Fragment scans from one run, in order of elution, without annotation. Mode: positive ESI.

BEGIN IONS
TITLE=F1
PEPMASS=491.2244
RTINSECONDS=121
229.1535 100
182.0414 42
217.1326 22
244.1296 22
341.1818 18
263.0716 17
230.1570 10
261.1212 8
171.0738 7
427.2160 7
END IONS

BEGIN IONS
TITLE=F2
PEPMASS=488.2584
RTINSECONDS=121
229.1541 100
341.1859 72
244.1307 69
120.0722 56
217.1336 51
245.1304 42
182.0428 25
70.0492 23
167.0802 19
164.0339 18
END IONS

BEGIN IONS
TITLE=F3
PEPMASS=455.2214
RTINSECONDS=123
215.1366 100
153.1280 12
213.0952 12
245.1171 10
154.1379 8
256.1277 8
156.0605 7
185.0935 7
85.0660 7
338.1763 7
END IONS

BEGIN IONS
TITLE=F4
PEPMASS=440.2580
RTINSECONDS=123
212.1026 100
327.1674 22
196.0640 20
211.1427 19
213.0946 17
197.1265 17
167.0795 16
230.1164 16
229.1554 15
183.1506 12
END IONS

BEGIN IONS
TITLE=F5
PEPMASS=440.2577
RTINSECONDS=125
212.1014 100
327.1698 33
196.0592 30
184.1043 23
211.1431 21
213.0926 21
230.1115 19
310.1409 16
195.0734 15
229.1550 14
END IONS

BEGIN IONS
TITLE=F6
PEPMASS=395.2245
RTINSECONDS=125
266.1233 100
155.0920 74
217.1192 62
110.0611 45
267.1265 38
248.1088 28
249.1022 26
363.1798 21
183.1429 20
300.1448 19
END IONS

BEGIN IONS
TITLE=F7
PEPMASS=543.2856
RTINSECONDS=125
215.1404 100
373.1683 34
392.1600 21
181.0914 15
226.1179 15
245.1060 12
244.1612 12
230.1192 12
258.1139 11
283.1047 11
END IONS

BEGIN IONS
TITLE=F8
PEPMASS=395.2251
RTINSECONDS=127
266.1260 100
155.0894 62
110.0628 46
217.1192 45
249.0971 36
363.1794 15
248.1157 12
345.1703 11
176.0776 11
267.1266 10
END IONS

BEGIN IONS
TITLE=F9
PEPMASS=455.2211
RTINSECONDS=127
215.1371 100
211.1390 23
169.1291 20
216.1406 18
245.1141 16
241.0770 15
167.0783 13
244.1349 10
70.0502 9
181.0956 9
END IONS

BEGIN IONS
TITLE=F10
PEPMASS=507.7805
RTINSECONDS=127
217.1191 100
314.1754 59
235.1168 37
474.2211 35
266.1244 32
363.1822 31
237.1212 30
473.2250 27
191.0775 27
155.0884 26
END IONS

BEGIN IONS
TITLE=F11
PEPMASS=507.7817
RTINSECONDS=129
217.1158 100
314.1722 69
363.1789 41
266.1259 39
474.2085 32
345.1668 28
346.1521 21
191.0793 17
446.2125 15
296.1618 15
END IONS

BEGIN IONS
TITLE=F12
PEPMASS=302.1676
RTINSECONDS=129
233.1278 100
197.1248 82
169.1294 68
147.0735 59
136.0688 56
227.1039 51
70.0497 48
84.0302 44
244.1319 36
98.0462 29
END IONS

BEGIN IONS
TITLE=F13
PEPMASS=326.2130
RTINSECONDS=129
183.1458 100
229.1526 100
215.1381 41
190.0300 32
275.1885 31
208.1059 29
116.0620 28
70.0485 27
181.0944 26
213.1202 25
END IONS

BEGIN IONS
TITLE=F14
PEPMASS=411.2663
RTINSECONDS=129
213.1223 100
116.0639 14
171.1451 14
182.0834 8
169.1259 7
244.1655 6
249.1070 5
214.1298 5
100.0877 5
235.1482 5
END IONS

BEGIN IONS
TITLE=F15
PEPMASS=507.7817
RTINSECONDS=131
217.1175 100
314.1748 56
474.2110 32
363.1779 29
266.1265 24
473.2278 21
346.1533 20
191.0806 19
155.0855 18
235.1210 18
END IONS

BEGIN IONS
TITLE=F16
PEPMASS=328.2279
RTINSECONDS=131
229.1526 100
215.1368 48
213.1248 22
70.0513 20
230.1560 15
183.1460 13
180.1099 13
208.1065 13
322.1793 12
197.1286 11
END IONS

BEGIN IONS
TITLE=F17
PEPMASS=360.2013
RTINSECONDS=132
229.1525 100
230.1559 20
86.0816 19
203.1243 13
201.1187 12
182.0406 12
209.0473 12
104.0447 11
88.0254 10
264.1257 9
END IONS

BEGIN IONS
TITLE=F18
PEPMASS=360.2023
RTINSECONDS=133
229.1533 100
230.1555 33
183.1118 20
247.1142 15
201.1062 15
283.1334 9
118.0827 8
312.1899 8
188.0756 8
181.0853 7
END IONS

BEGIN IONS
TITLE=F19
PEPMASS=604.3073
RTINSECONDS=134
233.1248 100
244.1302 92
169.1291 75
136.0695 68
360.1914 68
261.1250 63
197.1275 55
326.1718 48
227.1003 47
327.1753 29
END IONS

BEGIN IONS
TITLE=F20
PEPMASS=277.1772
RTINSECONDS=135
183.1442 100
169.1295 57
70.0479 53
211.1385 48
130.0418 38
84.0312 25
86.0827 18
147.0782 16
244.1373 15
98.0471 14
END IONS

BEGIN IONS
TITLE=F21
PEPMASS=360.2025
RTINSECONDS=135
229.1557 100
247.1160 22
70.0478 20
230.1584 15
201.1174 10
183.1476 9
104.0392 7
181.0870 7
202.1003 7
312.1818 6
END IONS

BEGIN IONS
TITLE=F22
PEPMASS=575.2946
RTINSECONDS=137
428.2152 100
217.1322 60
331.1611 50
245.1311 37
226.1195 30
234.1105 22
120.0734 19
429.2177 19
198.1245 12
216.0961 11
END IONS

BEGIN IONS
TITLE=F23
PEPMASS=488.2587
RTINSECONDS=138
244.1295 100
217.1335 63
245.1219 45
341.1801 39
233.1301 27
227.1002 20
261.1309 15
263.1425 14
120.0722 14
147.0697 13
END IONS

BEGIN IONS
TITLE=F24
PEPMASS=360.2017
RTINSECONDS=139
229.1544 100
230.1569 15
70.0481 12
104.0429 9
183.1454 7
263.1395 6
201.1066 6
120.0720 5
217.1392 4
181.0930 3
END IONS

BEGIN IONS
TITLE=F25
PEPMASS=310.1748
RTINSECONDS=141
244.1651 100
217.1361 61
120.0734 50
147.1052 49
226.1568 41
70.0487 36
300.1725 22
227.1376 22
218.1345 14
104.0464 13
END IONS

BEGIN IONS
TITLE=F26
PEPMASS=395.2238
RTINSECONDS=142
266.1239 100
110.0610 70
155.0885 62
322.1858 28
217.1238 27
70.0489 25
300.1408 25
345.1687 24
249.0995 18
267.1206 17
END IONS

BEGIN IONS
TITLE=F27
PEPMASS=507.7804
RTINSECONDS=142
314.1712 100
217.1160 80
266.1284 50
363.1772 42
474.2151 26
181.0895 25
491.2308 24
328.1728 23
345.1699 23
235.1195 23
END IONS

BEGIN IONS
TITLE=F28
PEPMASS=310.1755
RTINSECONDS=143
244.1667 100
147.1088 77
217.1346 65
120.0725 56
70.0492 37
104.0438 34
245.1598 30
300.1696 27
130.0778 26
84.0668 22
END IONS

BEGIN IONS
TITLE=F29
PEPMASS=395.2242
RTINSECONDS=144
266.1263 100
110.0622 84
217.1140 66
155.0883 56
249.1020 45
181.0955 19
267.1276 18
229.1479 17
116.0616 15
218.1085 13
END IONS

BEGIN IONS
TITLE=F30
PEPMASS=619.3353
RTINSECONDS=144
244.1664 100
376.1657 35
226.1535 33
245.1663 32
120.0714 26
391.2265 25
201.0999 24
147.1066 20
229.1036 18
488.2805 18
END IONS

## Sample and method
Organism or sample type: Pseudomonas aeruginosa
MS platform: microTOF LC
Study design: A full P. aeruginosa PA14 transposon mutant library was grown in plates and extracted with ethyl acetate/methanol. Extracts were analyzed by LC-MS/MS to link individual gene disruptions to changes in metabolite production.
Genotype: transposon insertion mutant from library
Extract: ethyl acetate/methanol
Strain: PA14
Dataset: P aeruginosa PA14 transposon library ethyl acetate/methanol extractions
